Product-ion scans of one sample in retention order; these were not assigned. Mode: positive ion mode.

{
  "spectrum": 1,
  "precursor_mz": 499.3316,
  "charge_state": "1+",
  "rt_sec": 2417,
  "mzs": [387.2076, 443.2702, 499.3324],
  "intensities": [19, 100, 16]
}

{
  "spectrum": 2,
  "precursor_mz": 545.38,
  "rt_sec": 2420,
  "mzs": [111.1164, 123.0800, 140.1426, 205.2009, 205.2153, 317.9127, 346.6837, 368.1067, 415.2399, 443.2711, 444.2736, 471.3004, 489.3102, 500.3353, 502.3337, 527.3619, 527.4799, 542.4899],
  "intensities": [5, 12, 4, 4, 4, 4, 4, 4, 17, 12, 54, 17, 11, 100, 5, 5, 10, 4]
}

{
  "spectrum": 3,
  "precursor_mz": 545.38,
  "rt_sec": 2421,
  "mzs": [433.4503, 446.0697, 461.4527, 471.3682, 487.4645, 489.2066, 490.0886, 499.5296, 500.3636, 502.4574, 509.4754, 510.3056, 527.4484, 528.4910],
  "intensities": [4, 4, 3, 4, 4, 27, 3, 13, 100, 4, 3, 3, 53, 8]
}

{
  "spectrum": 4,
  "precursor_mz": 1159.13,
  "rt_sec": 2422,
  "mzs": [282.2198, 334.1427, 501.4928, 594.2023, 727.4958, 762.7039, 848.7927, 857.5429, 933.2244, 954.7565, 997.5801, 1016.8489, 1021.6420, 1059.6366, 1089.2338, 1097.9858, 1121.8113, 1142.8922],
  "intensities": [25, 27, 46, 24, 26, 48, 31, 36, 31, 32, 48, 44, 31, 100, 41, 37, 48, 32]
}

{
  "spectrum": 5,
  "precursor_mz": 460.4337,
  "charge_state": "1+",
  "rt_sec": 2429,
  "mzs": [99.1180, 109.1207, 112.9995, 125.1634, 131.1028, 139.1813, 149.1215, 193.7664, 339.4049, 348.3823, 397.3630, 400.4455, 403.4199, 404.2419, 405.2302, 415.2785, 442.3826, 443.4133],
  "intensities": [3, 5, 20, 5, 100, 4, 4, 5, 4, 4, 5, 3, 4, 10, 8, 9, 30, 27]
}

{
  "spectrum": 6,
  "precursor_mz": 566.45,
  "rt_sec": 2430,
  "mzs": [104.1066, 124.9995, 184.0731, 566.4521],
  "intensities": [100, 5, 28, 35]
}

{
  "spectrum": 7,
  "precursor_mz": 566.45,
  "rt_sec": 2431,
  "mzs": [184.0767, 347.3085, 450.6672, 489.5953, 503.4797, 506.5376, 507.4491, 508.5058, 510.4313, 511.3813, 516.5239, 521.5533, 530.5508, 531.5432, 547.6141, 548.6570, 549.5261, 550.4041],
  "intensities": [8, 5, 4, 9, 11, 11, 11, 30, 11, 7, 4, 19, 15, 21, 4, 100, 52, 5]
}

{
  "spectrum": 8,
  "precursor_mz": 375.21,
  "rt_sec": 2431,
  "mzs": [109.1011, 123.1164, 263.0826, 319.1451, 375.2072],
  "intensities": [2, 2, 9, 55, 100]
}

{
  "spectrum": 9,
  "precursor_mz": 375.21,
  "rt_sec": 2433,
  "mzs": [165.1929, 189.1922, 263.2641, 293.3030, 319.1517, 320.1618, 357.4226, 358.2613],
  "intensities": [5, 4, 4, 6, 100, 11, 13, 6]
}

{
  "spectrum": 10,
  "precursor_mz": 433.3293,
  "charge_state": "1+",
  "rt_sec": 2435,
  "mzs": [85.0801, 127.0695, 141.1204, 149.0117, 167.0272, 273.9520, 275.1189, 289.1162, 293.1093, 307.2012, 363.3153, 377.2806, 415.4367],
  "intensities": [69, 100, 95, 9, 4, 3, 98, 78, 56, 47, 4, 4, 17]
}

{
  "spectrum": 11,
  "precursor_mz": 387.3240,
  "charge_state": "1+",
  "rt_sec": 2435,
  "mzs": [173.0958, 177.0907, 201.1271, 219.1376, 331.1451, 387.3250],
  "intensities": [23, 4, 100, 7, 6, 94]
}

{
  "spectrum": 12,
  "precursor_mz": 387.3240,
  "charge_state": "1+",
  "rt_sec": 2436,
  "mzs": [173.1892, 201.1213, 217.1763, 219.1154, 243.2933, 331.1601, 369.2447],
  "intensities": [8, 100, 3, 9, 5, 10, 6]
}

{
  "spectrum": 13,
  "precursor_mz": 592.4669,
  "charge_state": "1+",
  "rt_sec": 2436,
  "mzs": [104.1066, 124.9996, 184.0731, 592.4692],
  "intensities": [100, 4, 22, 63]
}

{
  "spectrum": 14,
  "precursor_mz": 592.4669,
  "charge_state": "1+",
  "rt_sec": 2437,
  "mzs": [123.0586, 183.9703, 432.2394, 515.3574, 529.0876, 531.3777, 532.5321, 533.4849, 534.5161, 535.3074, 536.3641, 546.4733, 547.4505, 557.4068, 573.5046, 574.4850, 575.4236, 583.9044],
  "intensities": [4, 28, 4, 14, 8, 15, 6, 17, 5, 7, 21, 9, 9, 4, 6, 100, 13, 5]
}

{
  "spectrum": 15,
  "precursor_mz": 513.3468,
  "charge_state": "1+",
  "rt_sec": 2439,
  "mzs": [401.2227, 457.2851, 513.3474],
  "intensities": [14, 100, 20]
}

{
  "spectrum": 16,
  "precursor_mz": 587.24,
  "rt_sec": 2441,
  "mzs": [211.2449, 250.1687, 342.0720, 458.3529, 531.4818, 568.4786, 569.6320, 570.2878],
  "intensities": [12, 26, 8, 4, 4, 7, 43, 100]
}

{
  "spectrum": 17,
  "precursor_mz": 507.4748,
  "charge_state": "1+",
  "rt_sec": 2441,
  "mzs": [95.0850, 97.1007, 109.1008, 111.0800, 111.1165, 123.1166, 125.1320, 137.1322, 139.1114, 140.1430, 151.1478, 163.1477, 165.1636, 177.1638, 191.1791, 227.2001, 255.2314, 489.4652],
  "intensities": [28, 25, 58, 14, 24, 40, 11, 24, 13, 12, 35, 17, 12, 11, 12, 17, 18, 100]
}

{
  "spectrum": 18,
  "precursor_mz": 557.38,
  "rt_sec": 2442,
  "mzs": [123.0801, 295.1456, 389.1867, 427.2385, 445.2487, 501.3111],
  "intensities": [3, 4, 19, 3, 100, 37]
}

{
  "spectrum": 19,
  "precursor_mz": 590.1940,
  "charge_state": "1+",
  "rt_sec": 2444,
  "mzs": [265.3164, 309.3173, 445.6505, 472.5238, 477.4643, 513.6080, 529.9204, 530.5775, 531.5499, 532.6105, 533.9631, 554.5832, 555.4066, 556.6189, 571.6580, 572.5521, 573.5197, 581.6345],
  "intensities": [10, 9, 7, 9, 7, 7, 12, 21, 45, 21, 8, 14, 15, 8, 50, 100, 92, 7]
}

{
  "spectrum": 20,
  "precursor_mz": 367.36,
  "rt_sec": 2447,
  "mzs": [125.0451, 185.1541, 199.2426, 213.1959, 227.2196, 241.2524, 253.2214, 269.1821, 297.2724, 311.2224, 331.3100, 335.3717, 349.3531, 350.0905],
  "intensities": [4, 4, 5, 8, 10, 10, 3, 11, 11, 23, 12, 5, 100, 4]
}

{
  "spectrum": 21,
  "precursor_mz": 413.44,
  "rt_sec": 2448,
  "mzs": [149.1318, 245.2881, 267.2295, 287.1792, 299.3116, 301.2411, 313.0038, 324.6810, 329.1392, 353.4324, 357.4112, 367.3698, 377.3667, 378.4626, 381.4099, 395.3763, 396.3751, 397.3898],
  "intensities": [8, 20, 6, 16, 6, 27, 11, 7, 7, 20, 29, 16, 7, 9, 10, 100, 57, 8]
}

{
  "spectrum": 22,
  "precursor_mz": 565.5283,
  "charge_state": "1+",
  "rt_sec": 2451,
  "mzs": [225.1650, 249.1957, 267.2048, 340.0734, 341.1884, 477.3718, 489.4439, 491.4223, 505.5102, 507.5172, 509.3270, 510.3804, 511.6562, 521.5131, 529.5042, 530.6108, 547.5303, 548.5015],
  "intensities": [5, 4, 5, 4, 4, 7, 4, 9, 13, 46, 30, 8, 8, 5, 16, 5, 100, 23]
}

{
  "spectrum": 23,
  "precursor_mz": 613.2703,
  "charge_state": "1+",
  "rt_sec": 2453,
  "mzs": [239.3015, 314.3925, 327.3086, 501.4777, 517.4496, 532.6619, 539.4492, 550.4622, 552.7433, 553.5494, 555.5985, 556.7574, 557.4127, 578.5546, 594.8344, 595.6525, 596.5013, 598.4626],
  "intensities": [18, 24, 46, 15, 8, 9, 9, 33, 9, 11, 15, 9, 84, 11, 43, 100, 51, 9]
}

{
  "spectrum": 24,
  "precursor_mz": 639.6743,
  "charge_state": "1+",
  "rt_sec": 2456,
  "mzs": [255.2139, 295.1787, 326.3919, 327.1945, 351.2688, 451.3049, 476.4655, 527.3411, 576.5959, 577.5643, 579.4959, 580.8467, 581.5701, 583.3791, 584.4616, 607.9696, 621.5773, 622.5433],
  "intensities": [10, 9, 12, 9, 9, 10, 10, 11, 20, 10, 29, 12, 17, 100, 33, 21, 64, 23]
}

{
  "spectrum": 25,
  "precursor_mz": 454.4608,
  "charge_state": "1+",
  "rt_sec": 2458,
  "mzs": [183.1972, 239.2461, 268.2048, 287.3365, 296.3586, 297.3683, 315.2608, 329.2910, 353.3343, 391.4053, 394.4714, 398.4855, 409.2932, 419.3934, 436.4313, 437.4117, 438.0586],
  "intensities": [10, 10, 3, 3, 3, 3, 4, 6, 3, 4, 13, 7, 18, 6, 74, 100, 5]
}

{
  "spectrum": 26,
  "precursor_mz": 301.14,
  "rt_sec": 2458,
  "mzs": [240.2316, 245.0763, 268.0270, 275.2600, 282.3172, 290.3019, 301.1401],
  "intensities": [5, 1, 1, 1, 2, 1, 100]
}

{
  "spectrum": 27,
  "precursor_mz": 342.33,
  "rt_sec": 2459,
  "mzs": [296.3302, 311.2936, 324.3615],
  "intensities": [16, 100, 11]
}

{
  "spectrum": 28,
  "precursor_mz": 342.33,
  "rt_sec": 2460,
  "mzs": [240.2870, 256.3172, 298.2546, 311.3250, 312.3551, 325.3651],
  "intensities": [3, 3, 3, 100, 3, 38]
}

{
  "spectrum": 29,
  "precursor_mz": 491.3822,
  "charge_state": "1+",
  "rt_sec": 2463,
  "mzs": [123.1526, 165.1727, 193.2141, 417.4116, 431.3993, 433.4851, 434.5122, 435.3408, 446.4418, 455.3835, 473.4527],
  "intensities": [3, 7, 3, 4, 10, 15, 5, 13, 3, 10, 100]
}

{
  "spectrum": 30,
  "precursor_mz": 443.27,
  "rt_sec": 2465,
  "mzs": [331.1446, 387.2072, 443.2699],
  "intensities": [15, 69, 100]
}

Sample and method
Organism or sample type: Homo sapiens
Mass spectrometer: LTQ Orbitrap Velos
This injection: extract: MPLEx chloroform phase (lipids); material: primary human microvascular endothelial cells; time: 36 h; method: lipidomics, positive mode, HSS T3 column, LTQ Orbitrap Velos; treatment: mock infection
Project: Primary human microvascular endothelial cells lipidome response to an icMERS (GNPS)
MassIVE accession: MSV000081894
